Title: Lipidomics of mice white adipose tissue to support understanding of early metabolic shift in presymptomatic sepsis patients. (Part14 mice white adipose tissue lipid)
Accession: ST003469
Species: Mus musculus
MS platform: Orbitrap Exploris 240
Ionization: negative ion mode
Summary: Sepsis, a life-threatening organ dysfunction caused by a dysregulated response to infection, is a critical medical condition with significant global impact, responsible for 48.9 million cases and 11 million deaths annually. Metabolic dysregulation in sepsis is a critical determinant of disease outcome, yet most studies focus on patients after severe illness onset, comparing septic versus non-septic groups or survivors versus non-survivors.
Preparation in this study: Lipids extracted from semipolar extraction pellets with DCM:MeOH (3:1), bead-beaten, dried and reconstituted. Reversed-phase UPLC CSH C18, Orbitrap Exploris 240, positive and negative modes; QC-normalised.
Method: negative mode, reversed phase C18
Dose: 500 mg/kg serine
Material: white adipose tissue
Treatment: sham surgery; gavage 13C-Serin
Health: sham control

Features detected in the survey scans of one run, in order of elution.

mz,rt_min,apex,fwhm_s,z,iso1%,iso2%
475.039,0.57,2.0e5,2,-,-,-
477.036,0.57,1.8e5,3,-,-,-
758.216,0.58,2.3e5,3,-,-,-
227.494,0.59,2.4e5,3,-,-,-
760.214,0.59,2.0e5,3,1,33,-
204.974,0.60,2.0e5,4,-,-,-
210.950,0.62,5.9e5,10,-,-,-
221.025,0.62,3.1e5,9,-,-,-
291.885,0.63,8.8e5,5,1,13,74
301.914,0.63,5.8e5,5,1,14,36
282.989,0.63,5.8e5,5,-,-,-
327.862,0.63,3.4e5,5,-,-,-
337.890,0.63,3.4e5,5,1,16,68
300.999,0.63,3.3e5,5,-,-,-
329.858,0.63,3.3e5,5,-,-,-
451.016,0.63,2.6e5,2,-,-,-
230.957,0.63,2.3e5,6,-,-,-
331.856,0.63,2.0e5,3,-,-,-
311.943,0.63,2.0e5,5,-,-,-
352.933,0.63,1.9e5,3,-,-,-
347.919,0.63,1.6e5,5,-,-,-
339.955,0.64,1.1e6,5,1,20,13
535.996,0.64,1.1e6,4,1,40,25
224.027,0.64,6.0e5,5,1,12,-
225.008,0.64,5.1e5,5,-,-,-
461.977,0.64,3.3e5,3,1,34,19
497.954,0.64,3.3e5,3,1,26,50
342.992,0.64,3.1e5,4,1,36,-
421.956,0.64,2.7e5,4,-,-,-
479.030,0.64,2.7e5,3,1,32,-
431.985,0.64,2.6e5,4,-,-,-
349.916,0.64,2.5e5,5,-,-,-
254.937,0.64,2.3e5,5,-,-,-
373.935,0.64,2.0e5,4,-,-,-
387.000,0.64,1.9e5,4,-,-,-
403.031,0.64,1.7e5,4,-,-,-
357.966,0.64,1.7e5,5,-,-,-
521.981,0.64,1.7e5,3,1,37,-
327.932,0.64,1.7e5,4,-,-,-
405.925,0.64,1.6e5,5,-,-,-
375.932,0.65,1.5e6,5,1,24,46
309.963,0.65,1.3e6,5,1,15,9
365.903,0.65,1.1e6,5,1,20,73
301.931,0.65,8.0e5,5,1,14,-
384.000,0.65,7.6e5,4,1,33,22
385.961,0.65,7.1e5,5,1,23,-
459.998,0.65,6.5e5,4,1,31,19
225.025,0.65,5.2e5,4,-,-,-
241.039,0.65,3.0e5,4,-,-,-
507.983,0.65,2.0e5,4,-,-,-
327.975,0.65,2.0e5,5,-,-,-
369.897,0.65,1.9e5,5,-,-,-
325.017,0.65,1.9e5,4,-,-,-
260.932,0.65,1.6e5,5,-,-,-
242.176,0.65,1.6e5,5,-,-,-
319.080,0.66,3.9e5,5,-,-,-
228.960,0.66,3.5e5,6,-,-,-
219.060,0.66,2.7e5,8,-,-,-
265.973,0.66,1.9e5,5,-,-,-
289.906,0.67,8.7e5,5,1,15,72
610.015,0.67,2.6e5,4,1,45,-
479.944,0.68,1.7e5,5,1,45,-
401.950,0.70,3.0e5,3,-,-,-
321.059,0.70,1.6e5,3,-,-,-
461.019,0.70,1.6e5,6,-,-,-
449.951,0.71,7.1e5,3,-,-,-
256.955,0.71,5.6e5,13,-,-,-
684.034,0.71,5.5e5,3,1,42,-
439.922,0.71,4.1e5,3,1,26,84
411.979,0.71,1.9e5,4,-,-,-
433.006,0.72,3.4e5,4,-,-,-
304.958,0.72,2.9e5,5,-,-,-
210.884,0.72,2.5e5,3,-,-,-
400.859,0.72,2.1e5,3,-,-,-
299.043,0.73,1.3e6,3,1,14,-
253.144,0.73,1.2e6,3,-,-,-
608.036,0.73,1.1e6,5,-,-,-
269.131,0.73,8.5e5,3,-,-,-
420.250,0.73,7.2e5,3,-,-,-
569.209,0.73,6.6e5,2,-,-,-
323.969,0.73,6.2e5,5,1,14,52
374.245,0.73,5.7e5,3,-,-,-
373.045,0.73,4.9e5,5,1,31,-
351.034,0.73,4.0e5,4,1,22,72
267.002,0.73,4.0e5,5,-,-,-
317.037,0.73,4.0e5,3,-,-,-
261.070,0.73,3.7e5,5,-,-,-
493.242,0.73,2.7e5,12,-,-,-
267.096,0.73,2.5e5,3,-,-,-
295.091,0.73,2.2e5,3,-,-,-
488.238,0.73,2.1e5,3,-,-,-
269.000,0.73,2.0e5,5,-,-,-
310.870,0.73,1.9e5,9,-,-,-
248.900,0.73,1.9e5,9,-,-,-
387.959,0.73,1.9e5,6,-,-,-
339.074,0.75,8.9e5,3,-,-,-
315.058,0.75,8.6e5,4,1,17,18
226.007,0.75,8.5e5,3,-,-,-
203.087,0.75,7.5e5,8,-,-,-
578.032,0.75,4.9e5,3,-,-,-
421.226,0.75,4.6e5,4,-,-,-
548.090,0.75,3.8e5,3,-,-,-
395.005,0.75,3.6e5,3,-,-,-
339.200,0.75,3.6e5,5,-,-,-
529.166,0.75,3.6e5,3,-,-,-
351.074,0.75,3.4e5,3,-,-,-
397.002,0.75,3.3e5,4,-,-,-
434.872,0.75,3.0e5,39,-,-,-
502.060,0.75,2.4e5,3,-,-,-
447.062,0.75,2.1e5,3,-,-,-
558.119,0.75,1.9e5,4,-,-,-
353.013,0.75,1.7e5,6,-,-,-
277.184,0.75,1.6e5,7,-,-,-
574.038,0.76,1.4e6,5,1,36,98
225.025,0.76,1.3e6,5,-,-,-
433.964,0.76,1.2e6,5,1,31,15
530.042,0.76,9.9e5,5,1,42,-
321.982,0.76,9.6e5,5,1,29,11
227.004,0.76,6.8e5,3,-,-,-
240.058,0.76,6.3e5,5,1,16,-
405.011,0.76,5.7e5,5,1,29,-
338.984,0.76,4.9e5,5,-,-,-
241.056,0.76,4.4e5,4,-,-,-
329.030,0.76,3.5e5,6,-,-,-
203.074,0.76,3.5e5,9,-,-,-
487.112,0.76,3.3e5,3,-,-,-
339.056,0.76,3.3e5,5,1,31,-
375.024,0.76,2.7e5,5,-,-,-
404.150,0.76,2.7e5,3,-,-,-
398.034,0.76,2.7e5,5,-,-,-
201.071,0.76,2.7e5,6,-,-,-
670.251,0.76,2.3e5,4,-,-,-
435.173,0.76,2.2e5,3,-,-,-
475.197,0.76,2.0e5,3,-,-,-
429.050,0.76,1.9e5,4,-,-,-
503.084,0.77,1.4e6,5,1,38,24
431.026,0.77,1.4e6,3,1,21,15
265.148,0.77,7.7e5,3,-,-,-
459.980,0.77,6.5e5,3,1,33,-
610.035,0.77,4.5e5,4,1,30,-
451.969,0.77,4.2e5,5,-,-,-
431.968,0.77,2.4e5,4,-,-,-
476.011,0.77,2.2e5,5,-,-,-
427.990,0.77,2.0e5,8,-,-,-
371.957,0.78,9.3e5,4,1,22,-
381.987,0.78,8.6e5,6,1,25,-
423.936,0.78,8.1e5,5,1,33,52
449.951,0.78,6.6e5,3,1,31,57
327.034,0.78,5.7e5,5,-,-,-
328.955,0.78,5.6e5,4,-,-,-
399.035,0.78,4.7e5,5,1,32,-
301.006,0.78,4.3e5,4,-,-,-
261.115,0.78,3.5e5,3,-,-,-
365.090,0.78,3.4e5,5,-,-,-
371.041,0.78,2.6e5,7,-,-,-
330.953,0.78,2.3e5,5,-,-,-
400.972,0.78,2.1e5,6,-,-,-
517.986,0.78,2.1e5,3,-,-,-
339.992,0.78,1.7e5,5,-,-,-
506.048,0.78,1.6e5,3,-,-,-
396.959,0.79,6.3e5,3,-,-,-
297.153,0.79,5.6e5,6,-,-,-
367.918,0.79,5.4e5,6,-,-,-
377.947,0.79,4.9e5,5,1,25,-
505.047,0.79,2.4e5,3,-,-,-
479.943,0.79,2.3e5,3,-,-,-
386.930,0.79,1.9e5,6,-,-,-
361.929,0.80,2.3e5,5,-,-,-
490.992,0.80,1.6e5,5,-,-,-
549.090,0.81,1.2e6,3,1,33,24
293.087,0.81,4.5e5,5,-,-,-
513.940,0.81,3.5e5,8,-,-,-
417.962,0.81,3.4e5,6,-,-,-
471.938,0.81,1.9e5,3,-,-,-
429.987,0.82,1.4e6,3,1,28,11
371.066,0.82,1.3e6,4,1,32,13
818.110,0.82,1.2e6,3,1,57,-
605.988,0.82,1.0e6,3,1,41,-
603.991,0.82,9.2e5,3,-,-,-
285.065,0.82,8.4e5,3,1,14,-
451.016,0.82,6.2e5,4,-,-,-
391.963,0.82,6.2e5,4,-,-,-
401.992,0.82,6.1e5,4,-,-,-
604.992,0.82,5.8e5,3,-,-,-
283.066,0.82,5.7e5,3,-,-,-
622.052,0.82,5.4e5,3,1,43,-
415.086,0.82,5.0e5,4,-,-,-
682.054,0.82,4.8e5,5,1,55,58
612.024,0.82,4.2e5,3,1,56,-
417.046,0.82,4.0e5,3,-,-,-
469.941,0.82,4.0e5,4,-,-,-
407.933,0.82,3.4e5,5,-,-,-
461.909,0.82,3.2e5,3,-,-,-
459.912,0.82,3.1e5,4,-,-,-
434.010,0.82,3.0e5,4,-,-,-
444.040,0.82,2.8e5,4,-,-,-
393.960,0.82,2.6e5,4,-,-,-
367.987,0.82,2.5e5,5,1,32,-
445.041,0.82,2.3e5,3,-,-,-
469.021,0.82,2.3e5,4,-,-,-
674.031,0.82,2.3e5,3,-,-,-
487.993,0.83,1.1e6,7,1,44,25
399.901,0.83,9.9e5,4,1,26,110
413.924,0.83,5.1e5,4,-,-,-
403.895,0.83,4.1e5,4,-,-,-
461.037,0.83,2.5e5,7,-,-,-
477.964,0.84,1.4e6,8,1,33,57
459.040,0.84,1.2e6,8,-,-,-
530.086,0.84,9.9e5,3,1,40,43
540.115,0.84,7.6e5,3,1,33,-
511.162,0.84,6.0e5,3,1,51,-
414.995,0.84,2.6e5,3,-,-,-
309.174,0.84,2.3e5,3,-,-,-
494.109,0.84,2.2e5,4,-,-,-
234.761,0.84,2.0e5,40,-,-,-
433.920,0.84,1.6e5,7,-,-,-
317.100,0.85,1.4e6,3,1,16,-
325.996,0.85,7.5e5,3,-,-,-
336.025,0.85,6.7e5,3,-,-,-
327.993,0.85,5.1e5,3,-,-,-
346.054,0.85,2.9e5,3,-,-,-
441.937,0.88,1.3e6,4,1,24,9
311.169,0.88,9.4e5,5,1,20,-
299.026,0.88,8.8e5,5,1,32,16
313.078,0.88,8.6e5,4,1,15,-
606.056,0.88,7.8e5,4,1,59,34
642.034,0.88,7.7e5,3,1,58,69
456.005,0.88,7.4e5,4,1,34,-
507.983,0.88,6.5e5,4,1,37,17
623.109,0.88,6.2e5,3,1,51,-
568.128,0.88,5.4e5,3,1,47,-
756.074,0.88,4.5e5,3,1,37,-
525.988,0.88,4.2e5,4,1,37,18
460.040,0.88,4.2e5,7,-,-,-
651.122,0.88,3.6e5,3,-,-,-
678.080,0.88,3.6e5,3,-,-,-
473.054,0.88,3.3e5,4,1,37,25
515.959,0.88,3.2e5,3,-,-,-
401.052,0.88,3.2e5,3,-,-,-
472.054,0.88,3.0e5,4,-,-,-
604.106,0.88,2.8e5,3,-,-,-
479.029,0.88,2.6e5,3,-,-,-
445.060,0.88,2.2e5,4,-,-,-
491.979,0.88,1.7e5,4,-,-,-
388.155,0.89,1.4e6,3,1,27,-
445.976,0.89,9.7e5,5,1,28,-
451.966,0.89,9.6e5,4,1,24,-
470.978,0.89,6.9e5,5,1,29,14
497.954,0.89,6.8e5,4,1,30,50
460.950,0.89,4.5e5,3,1,24,46
718.049,0.89,3.0e5,3,-,-,-
497.034,0.89,2.9e5,3,-,-,-
396.001,0.89,2.8e5,4,-,-,-
403.048,0.89,2.5e5,3,-,-,-
716.053,0.89,2.5e5,3,-,-,-
474.991,0.89,2.4e5,7,1,36,-
464.962,0.89,1.7e5,4,-,-,-
592.005,0.89,1.6e5,3,-,-,-
353.200,0.89,1.6e5,3,-,-,-
535.019,0.90,2.2e5,5,-,-,-
666.060,0.91,7.9e5,3,1,59,42
499.907,0.91,1.8e5,3,-,-,-
443.985,0.92,1.4e6,3,1,26,-
423.927,0.92,1.2e6,3,1,27,72
209.013,0.92,1.0e6,4,-,-,-
489.014,0.92,3.4e5,4,-,-,-
427.921,0.92,2.3e5,3,-,-,-
431.960,0.92,2.0e5,3,-,-,-
473.073,0.95,2.2e5,4,-,-,-
491.998,0.95,2.0e5,4,-,-,-
325.184,0.96,8.6e5,6,1,16,-
224.027,0.96,3.4e5,5,1,16,-
225.025,0.96,3.1e5,4,-,-,-
293.179,0.96,2.4e5,3,-,-,-
402.974,0.96,1.7e5,5,-,-,-
501.099,0.99,3.9e5,5,1,29,-
207.837,0.99,3.5e5,16,-,-,-
233.155,0.99,1.9e5,4,-,-,-
507.939,1.00,1.4e6,4,1,31,52
497.910,1.00,6.1e5,4,-,-,-
551.983,1.00,5.3e5,5,1,39,53
499.907,1.00,5.0e5,4,1,31,-
533.059,1.00,4.3e5,5,-,-,-
562.012,1.00,4.3e5,5,1,48,38
215.868,1.00,2.6e5,13,-,-,-
740.042,1.00,2.0e5,3,1,69,50
519.006,1.00,1.8e5,5,1,41,-
612.330,1.00,1.7e5,4,1,31,-
507.974,1.01,3.8e5,3,-,-,-
716.052,1.01,1.9e5,3,-,-,-
219.845,1.02,4.9e5,10,-,-,-
489.049,1.02,4.0e5,3,1,30,25
205.840,1.02,3.5e5,13,-,-,-
359.084,1.02,3.2e5,7,-,-,-
518.004,1.02,1.7e5,3,-,-,-
475.052,1.03,2.8e5,5,-,-,-
565.012,1.03,2.2e5,7,1,46,-
588.330,1.04,7.7e5,5,1,32,-
524.278,1.04,5.8e5,4,1,30,-
757.074,1.04,2.7e5,3,-,-,-
758.072,1.04,2.3e5,4,-,-,-
834.069,1.05,1.5e6,3,1,61,-
533.998,1.05,1.1e6,3,1,38,24
517.935,1.05,8.7e5,3,1,35,-
573.032,1.05,3.0e5,3,-,-,-
477.050,1.05,2.8e5,4,-,-,-
536.946,1.05,2.7e5,3,-,-,-
591.957,1.05,2.2e5,3,-,-,-
452.072,1.05,2.2e5,3,-,-,-
579.065,1.05,2.0e5,3,-,-,-
551.915,1.05,1.9e5,3,-,-,-
425.053,1.06,1.2e6,3,1,34,59
203.087,1.06,9.0e5,4,-,-,-
867.079,1.06,8.6e5,4,-,-,-
871.046,1.06,3.9e5,3,-,-,-
754.095,1.06,3.9e5,3,-,-,-
470.020,1.06,3.4e5,3,-,-,-
802.140,1.06,3.2e5,3,-,-,-
203.074,1.06,3.0e5,5,-,-,-
571.054,1.06,2.9e5,5,-,-,-
201.071,1.06,2.5e5,3,-,-,-
576.026,1.06,2.3e5,3,-,-,-
864.089,1.07,1.2e6,3,1,66,-
814.061,1.07,1.1e6,3,1,65,-
519.995,1.07,1.1e6,5,1,41,-
582.002,1.07,1.0e6,4,1,37,24
845.165,1.07,8.6e5,3,1,61,64
530.024,1.07,8.5e5,5,1,34,-
517.969,1.07,8.5e5,4,1,33,22
571.973,1.07,8.5e5,4,1,44,70
544.997,1.07,5.5e5,5,1,44,25
600.008,1.07,4.6e5,5,1,42,-
826.117,1.07,4.5e5,3,1,58,-
553.049,1.07,4.2e5,4,-,-,-
534.969,1.07,4.0e5,5,1,51,63
475.072,1.07,3.5e5,4,1,37,88
549.010,1.07,3.5e5,5,1,34,-
694.288,1.07,3.1e5,3,-,-,-
546.074,1.07,3.0e5,5,-,-,-
632.318,1.07,2.8e5,5,-,-,-
519.078,1.07,2.5e5,5,-,-,-
500.278,1.08,7.2e5,4,1,48,-
547.073,1.08,5.1e5,5,1,41,-
552.273,1.08,4.2e5,4,1,35,-
498.910,1.08,2.5e5,4,-,-,-
510.936,1.08,2.4e5,5,-,-,-
538.981,1.08,2.1e5,4,-,-,-
501.905,1.08,1.8e5,9,-,-,-
565.998,1.08,1.8e5,3,-,-,-
515.957,1.10,1.3e6,5,1,30,-
339.200,1.10,5.2e5,6,-,-,-
509.967,1.10,3.4e5,6,1,50,-
589.978,1.10,3.1e5,5,-,-,-
547.939,1.10,2.5e5,6,-,-,-
549.938,1.10,2.3e5,5,-,-,-
419.050,1.11,3.4e5,3,1,24,-
476.278,1.12,1.2e6,3,1,33,-
543.915,1.12,1.7e5,3,-,-,-
562.012,1.13,4.9e5,4,1,39,25
528.273,1.14,8.7e5,3,1,26,-
552.984,1.14,2.1e5,7,-,-,-
534.058,1.14,1.8e5,7,-,-,-
341.049,1.15,2.8e5,18,-,-,-
609.038,1.16,6.7e5,3,1,41,23
617.934,1.16,2.7e5,3,1,42,79
504.273,1.18,1.8e5,4,1,25,-
551.051,1.18,1.7e5,3,-,-,-
297.047,1.21,3.6e5,4,-,-,-
256.955,1.22,6.3e5,32,-,-,-
446.385,1.22,6.1e5,3,1,26,-
229.874,1.22,1.8e5,30,-,-,-
626.002,1.23,3.3e5,5,1,50,65
607.077,1.23,2.5e5,5,1,51,33
636.031,1.23,2.5e5,5,1,59,37
518.004,1.26,1.3e6,4,1,38,-
497.946,1.26,1.1e6,4,1,35,77
283.031,1.26,5.8e5,4,-,-,-
215.868,1.26,3.5e5,17,-,-,-
501.940,1.26,2.6e5,3,1,33,-
232.764,1.26,2.4e5,24,-,-,-
505.980,1.26,1.9e5,4,1,33,-
219.845,1.27,6.3e5,18,-,-,-
563.033,1.27,4.4e5,4,1,38,-
205.840,1.27,3.9e5,17,-,-,-
571.929,1.27,2.5e5,4,1,49,87
221.842,1.28,4.4e5,18,-,-,-
229.920,1.28,1.8e5,17,-,-,-
473.282,1.29,4.5e5,4,1,30,-
207.837,1.29,4.3e5,16,-,-,-
217.866,1.29,2.5e5,16,-,-,-
210.950,1.32,6.7e5,20,-,-,-
225.897,1.32,1.8e5,17,-,-,-
239.949,1.32,1.6e5,19,-,-,-
587.960,1.34,1.5e6,3,1,47,92
436.059,1.34,1.3e6,3,1,25,33
426.031,1.34,1.3e6,3,1,26,63
579.063,1.34,9.2e5,3,1,35,25
499.072,1.34,7.0e5,3,1,46,62
463.095,1.34,5.4e5,3,1,45,22
818.179,1.34,5.1e5,2,1,77,-
